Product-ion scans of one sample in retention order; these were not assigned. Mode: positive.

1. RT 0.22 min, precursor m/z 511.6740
{"m_z": [138.055,331.101,347.095,365.106,366.109],
 "height": [4,4,5,100,15]}

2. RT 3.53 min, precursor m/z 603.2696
{"m_z": [181.050,227.059,245.070,246.073,263.081,264.083,281.091,415.164,416.169,417.167,433.175],
 "height": [4,24,44,6,78,8,6,100,21,4,6]}

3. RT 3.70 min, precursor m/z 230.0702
{"m_z": [77.038,95.049,100.992,105.034,106.038,117.003,147.983,149.060,150.062,160.991,163.028,165.994,179.002,184.004,197.013,198.014,202.015,215.023],
 "height": [6,4,5,100,6,4,7,54,7,34,6,6,38,9,48,3,4,47]}

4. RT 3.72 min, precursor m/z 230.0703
{"m_z": [105.034,106.038,145.019,147.983,149.059,150.062,160.992,165.993,179.002,181.095,184.006,197.012,215.024],
 "height": [100,10,4,4,47,9,17,4,17,5,6,28,25]}

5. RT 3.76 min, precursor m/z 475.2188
{"m_z": [183.092,184.075,199.074,211.074,223.076,225.091,229.096,230.102,233.078,237.092,251.106,261.126,263.125,267.121,279.138,280.142,297.149,298.151],
 "height": [29,45,14,21,26,11,100,14,12,33,16,14,10,10,68,15,70,12]}

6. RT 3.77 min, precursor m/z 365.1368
{"m_z": [105.038,123.081,145.103,161.094,179.000,195.103,197.012,251.127,267.065,307.116,349.199,363.178,365.134],
 "height": [15,12,15,11,16,11,11,13,10,11,47,18,100]}

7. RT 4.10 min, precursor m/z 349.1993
{"m_z": [131.003,153.094,347.177,349.199],
 "height": [7,8,8,100]}

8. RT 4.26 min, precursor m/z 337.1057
{"m_z": [91.054,101.063,123.082,131.000,139.003,139.075,149.013,209.079,221.113,235.060,335.183,337.104],
 "height": [4,5,3,6,4,5,9,5,3,3,100,22]}

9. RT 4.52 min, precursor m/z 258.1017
{"m_z": [77.041,105.034,106.038,149.014,160.991,163.076,164.077,179.002,197.014,215.023],
 "height": [4,100,10,3,8,29,3,13,14,17]}

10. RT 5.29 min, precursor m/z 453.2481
{"m_z": [107.087,119.085,121.102,155.082,157.019,177.125,209.077,209.116,211.148,227.128,253.107,263.082,265.105,339.273,391.241,451.213,451.269,453.246],
 "height": [8,8,6,6,10,6,6,7,6,12,6,5,6,5,7,5,8,100]}

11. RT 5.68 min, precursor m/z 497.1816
{"m_z": [99.045,123.041,123.080,129.053,137.057,139.008,171.032,181.085,196.073,227.062,233.082,267.125,277.071,278.075,293.169,381.099,495.267,497.183],
 "height": [8,19,7,22,15,8,11,9,7,8,23,9,23,8,7,16,8,100]}

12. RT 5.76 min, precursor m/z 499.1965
{"m_z": [123.044,125.095,129.053,163.076,197.078,233.078,234.082,277.069,289.106,290.108,317.206,375.146,377.156,377.231,437.255,497.181,497.272,499.196],
 "height": [5,3,3,3,3,15,4,11,17,3,3,4,4,5,6,17,7,100]}

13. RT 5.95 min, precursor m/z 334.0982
{"m_z": [105.034,106.037,149.060,150.064,160.992,179.002,197.013,215.024],
 "height": [59,4,100,9,10,13,15,15]}

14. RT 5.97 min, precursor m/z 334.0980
{"m_z": [105.034,106.038,149.060,150.064,160.992,179.002,197.013,215.023],
 "height": [58,4,100,8,10,10,14,14]}

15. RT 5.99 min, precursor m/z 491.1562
{"m_z": [105.034,106.038,149.061,150.064,160.992,179.003,197.013,215.024,249.045,267.056,285.066,334.098,335.100,345.067,371.082,389.093,475.109,476.112],
 "height": [64,6,95,11,10,10,13,16,6,10,10,100,10,6,22,12,46,14]}

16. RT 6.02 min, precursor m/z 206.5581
{"m_z": [56.968,77.042,95.050,105.034,106.035,147.984,160.992,165.994,179.003,184.007,197.013,202.018],
 "height": [5,13,7,100,9,16,59,10,70,9,65,12]}

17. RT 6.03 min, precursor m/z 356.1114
{"m_z": [77.040,95.049,105.034,145.017,149.061,150.064,160.989,163.077,179.004,197.014,215.025,267.054,285.066,293.074,311.081],
 "height": [3,4,79,3,100,6,5,3,11,10,10,4,7,4,4]}

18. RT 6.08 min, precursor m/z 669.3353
{"m_z": [149.061,337.106,338.110,353.081,355.218,356.220,373.229,374.231,375.232,391.239,392.244,669.338],
 "height": [3,9,4,9,21,5,100,22,3,37,7,15]}

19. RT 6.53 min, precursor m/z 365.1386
{"m_z": [77.040,105.035,106.038,160.992,163.076,164.079,179.001,180.006,197.013,215.024,216.029,243.061,365.138],
 "height": [1,19,3,2,4,2,4,1,4,3,1,1,100]}

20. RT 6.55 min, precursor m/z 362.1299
{"m_z": [105.034,106.037,160.991,163.076,164.080,179.003,197.014,215.023],
 "height": [100,10,6,64,7,10,8,8]}

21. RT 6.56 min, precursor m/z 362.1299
{"m_z": [105.034,106.038,160.993,163.076,164.080,179.003,197.013,215.024],
 "height": [100,8,6,69,5,5,6,5]}

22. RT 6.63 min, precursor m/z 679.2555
{"m_z": [335.220,337.107,338.110,365.138,366.141],
 "height": [3,100,23,94,24]}

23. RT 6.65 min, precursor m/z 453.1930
{"m_z": [105.035,163.075,171.032,179.002,197.014,215.026,231.052,331.153,334.215,337.206,450.292,451.296,453.192],
 "height": [11,9,5,4,6,5,4,11,3,4,13,5,100]}

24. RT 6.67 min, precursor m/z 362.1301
{"m_z": [105.034,106.038,160.992,163.076,164.080,179.003,197.013,215.024],
 "height": [100,8,7,73,7,8,11,10]}

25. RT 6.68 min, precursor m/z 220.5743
{"m_z": [77.040,81.033,93.003,95.050,105.034,106.036,147.983,149.988,153.995,160.991,165.994,179.003,184.006,197.013,202.016,215.023,216.028],
 "height": [9,4,4,8,100,8,8,4,5,54,15,68,5,70,7,64,4]}

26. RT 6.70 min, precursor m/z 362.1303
{"m_z": [105.035,106.038,160.992,163.076,164.080,179.003,197.014,215.024],
 "height": [100,7,7,66,6,9,10,11]}

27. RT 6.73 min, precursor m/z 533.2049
{"m_z": [105.034,106.038,163.076,164.080,179.003,197.013,215.024,301.111,319.051,362.130,381.104,399.115,400.118,503.141,504.145,505.145,521.152,522.155],
 "height": [88,8,100,12,8,11,12,24,7,45,22,49,13,85,28,7,23,7]}

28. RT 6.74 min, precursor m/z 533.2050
{"m_z": [105.034,106.038,160.992,163.076,164.079,179.003,197.013,215.024,301.111,319.052,362.130,381.104,399.115,400.119,503.142,504.145,521.152,522.155],
 "height": [86,7,7,100,12,8,11,12,23,11,48,22,55,12,88,29,27,9]}

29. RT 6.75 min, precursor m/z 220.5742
{"m_z": [77.039,95.047,105.034,106.037,147.983,160.992,165.995,179.003,179.975,184.005,197.013,202.014,215.024],
 "height": [9,3,100,5,6,33,16,44,5,5,62,7,54]}

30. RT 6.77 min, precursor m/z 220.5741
{"m_z": [77.041,78.042,95.051,105.035,106.038,147.985,160.992,161.996,163.078,165.993,179.003,184.006,197.013,202.018,215.025],
 "height": [9,4,9,100,8,6,50,5,3,8,41,11,64,4,60]}

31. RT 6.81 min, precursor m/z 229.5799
{"m_z": [77.040,95.050,105.035,106.038,147.985,160.993,165.994,175.008,179.002,181.096,184.004,197.014,202.014,215.024,216.027],
 "height": [5,10,100,4,5,66,11,4,62,4,10,78,11,81,4]}

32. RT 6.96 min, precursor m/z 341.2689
{"m_z": [105.034,106.039,163.077,164.080,341.269],
 "height": [64,3,43,3,100]}

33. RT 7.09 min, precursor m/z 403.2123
{"m_z": [105.034,106.039,123.080,146.059,161.067,163.077,164.080,189.044,207.053,225.050,233.072,251.079,277.097,372.217,400.310,401.244,401.313,403.211],
 "height": [29,2,2,2,2,24,3,3,2,2,4,2,3,2,7,7,2,100]}

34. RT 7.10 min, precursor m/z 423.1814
{"m_z": [89.061,105.035,133.086,163.077,251.082,301.143,302.147,335.187,423.180],
 "height": [2,2,3,3,1,38,7,1,100]}

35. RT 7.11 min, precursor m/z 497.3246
{"m_z": [89.062,105.034,123.045,133.086,166.092,177.114,193.085,221.144,251.083,253.108,277.097,333.192,375.200,494.313,494.816,495.317,495.820,497.322],
 "height": [9,2,2,11,2,4,2,2,2,1,3,2,3,19,11,7,1,100]}

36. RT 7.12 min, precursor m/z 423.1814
{"m_z": [85.102,89.061,105.033,123.082,133.088,157.018,175.029,181.085,273.113,301.142,302.148,333.187,339.224,353.202,371.216,420.288,421.283,423.181],
 "height": [4,3,3,2,4,2,2,2,2,37,5,2,2,4,3,3,2,100]}

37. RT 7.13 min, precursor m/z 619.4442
{"m_z": [287.949,289.944,290.929,309.953,331.958,351.964,393.975,413.980,415.973,455.991,457.987,475.998,477.993,540.009,541.012,558.020,617.429,619.444],
 "height": [1,1,1,1,2,1,3,2,1,3,1,3,5,15,2,4,1,100]}

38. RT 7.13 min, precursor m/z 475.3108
{"m_z": [89.061,133.087,251.084,472.299,472.802,473.347,475.309],
 "height": [3,4,4,21,20,100,70]}

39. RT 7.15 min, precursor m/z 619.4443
{"m_z": [289.946,331.957,351.963,393.975,413.979,415.975,455.992,475.997,477.993,540.011,541.010,558.021,617.431,619.445],
 "height": [1,1,1,2,1,1,2,2,3,8,1,2,1,100]}

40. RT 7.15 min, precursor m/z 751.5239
{"m_z": [751.524],
 "height": [100]}

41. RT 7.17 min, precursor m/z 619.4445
{"m_z": [331.956,351.962,393.973,413.980,415.975,455.992,475.998,477.994,540.011,541.011,558.021,619.445],
 "height": [1,1,1,1,1,1,1,2,5,1,2,100]}

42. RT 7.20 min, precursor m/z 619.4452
{"m_z": [393.974,413.980,415.978,455.991,475.998,477.994,540.010,558.023,619.445],
 "height": [1,1,1,1,1,1,4,1,100]}

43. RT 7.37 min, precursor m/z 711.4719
{"m_z": [355.284,707.498,708.502,709.503,711.472],
 "height": [1,3,25,8,100]}

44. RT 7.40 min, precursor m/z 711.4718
{"m_z": [123.043,355.285,365.140,528.334,707.498,708.501,709.503,711.471],
 "height": [1,2,1,1,5,34,8,100]}

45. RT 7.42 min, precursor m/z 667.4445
{"m_z": [123.044,133.088,355.282,663.470,664.474,665.477,667.445],
 "height": [1,2,2,3,31,7,100]}

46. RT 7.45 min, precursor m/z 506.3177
{"m_z": [89.060,121.066,133.087,233.193,363.180,407.207,415.189,416.190,433.200,451.233,452.234,495.260,503.310,503.384,503.813,504.331,504.384,506.317],
 "height": [5,4,7,8,4,8,4,3,6,9,4,5,12,18,14,12,4,100]}

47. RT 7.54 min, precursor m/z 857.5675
{"m_z": [123.043,137.056,197.080,233.192,277.219,278.222,853.599,854.600,855.603,857.568],
 "height": [1,1,1,1,1,1,2,3,1,100]}

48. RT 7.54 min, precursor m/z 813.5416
{"m_z": [184.076,809.575,810.569,811.568,813.541],
 "height": [1,1,3,1,100]}

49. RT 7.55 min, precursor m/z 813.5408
{"m_z": [277.218,278.223,809.565,810.572,811.568,813.541],
 "height": [1,1,1,3,1,100]}

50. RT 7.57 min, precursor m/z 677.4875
{"m_z": [123.042,123.081,133.089,137.058,163.073,193.085,197.081,211.097,255.121,335.187,337.108,338.112,365.139,366.149,559.326,619.359,675.902,677.488],
 "height": [3,1,1,1,1,1,1,1,1,1,5,2,13,2,1,1,1,100]}

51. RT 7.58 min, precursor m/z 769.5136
{"m_z": [765.539,766.544,767.554,769.514],
 "height": [1,3,1,100]}

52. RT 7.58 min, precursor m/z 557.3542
{"m_z": [121.066,123.044,165.093,233.191,277.221,363.180,364.184,407.208,408.214,435.179,451.234,452.239,495.258,496.267,554.346,554.844,555.347,557.353],
 "height": [6,2,2,4,4,3,1,6,2,1,6,2,4,2,6,7,3,100]}

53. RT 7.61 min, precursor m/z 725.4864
{"m_z": [123.042,721.511,722.519,723.522,725.488],
 "height": [1,1,5,1,100]}

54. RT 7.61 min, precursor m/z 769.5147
{"m_z": [123.042,137.059,209.080,211.093,253.105,255.119,317.181,341.157,765.538,766.543,767.438,767.550,769.514],
 "height": [2,1,1,1,1,1,1,1,1,4,1,2,100]}

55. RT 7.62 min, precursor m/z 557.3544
{"m_z": [87.046,121.066,123.044,181.085,195.103,233.194,237.116,253.143,255.124,255.232,363.182,407.209,451.230,495.261,554.342,554.852,555.350,557.352],
 "height": [4,7,10,5,7,4,5,4,4,5,4,8,8,6,9,6,7,100]}

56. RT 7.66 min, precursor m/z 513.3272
{"m_z": [121.066,123.043,165.091,197.081,209.079,233.191,277.219,363.177,407.207,408.213,451.235,452.234,495.259,496.262,510.318,510.816,511.322,513.325],
 "height": [4,4,3,3,3,4,3,3,5,3,6,3,5,3,14,10,6,100]}

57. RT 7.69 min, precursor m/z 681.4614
{"m_z": [123.043,137.059,193.084,197.082,237.114,267.126,309.131,337.107,341.155,351.180,365.138,366.142,369.298,677.484,678.489,679.374,679.492,681.460],
 "height": [1,1,1,1,1,1,1,5,1,1,13,1,1,1,4,1,3,100]}

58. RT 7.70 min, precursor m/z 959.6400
{"m_z": [121.065,123.045,123.080,133.089,137.057,165.093,181.086,197.081,211.131,233.194,255.124,277.217,278.221,955.673,956.668,959.637],
 "height": [1,1,1,1,1,1,1,1,1,1,1,2,1,1,1,100]}

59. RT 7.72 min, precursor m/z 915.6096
{"m_z": [123.043,131.072,133.087,233.192,277.218,278.223,912.653,915.611],
 "height": [1,1,1,1,1,1,1,100]}

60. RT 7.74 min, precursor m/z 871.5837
{"m_z": [277.220,278.222,871.585],
 "height": [1,1,100]}

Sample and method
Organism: Homo sapiens
Instrument: maXis
Preparation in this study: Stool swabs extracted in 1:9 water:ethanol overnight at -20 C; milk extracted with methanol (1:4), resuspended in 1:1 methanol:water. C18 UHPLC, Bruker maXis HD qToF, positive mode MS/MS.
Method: C18 RP-UHPLC, positive mode, Bruker maXis
Material: infant stool
Clinical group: preterm infant
Data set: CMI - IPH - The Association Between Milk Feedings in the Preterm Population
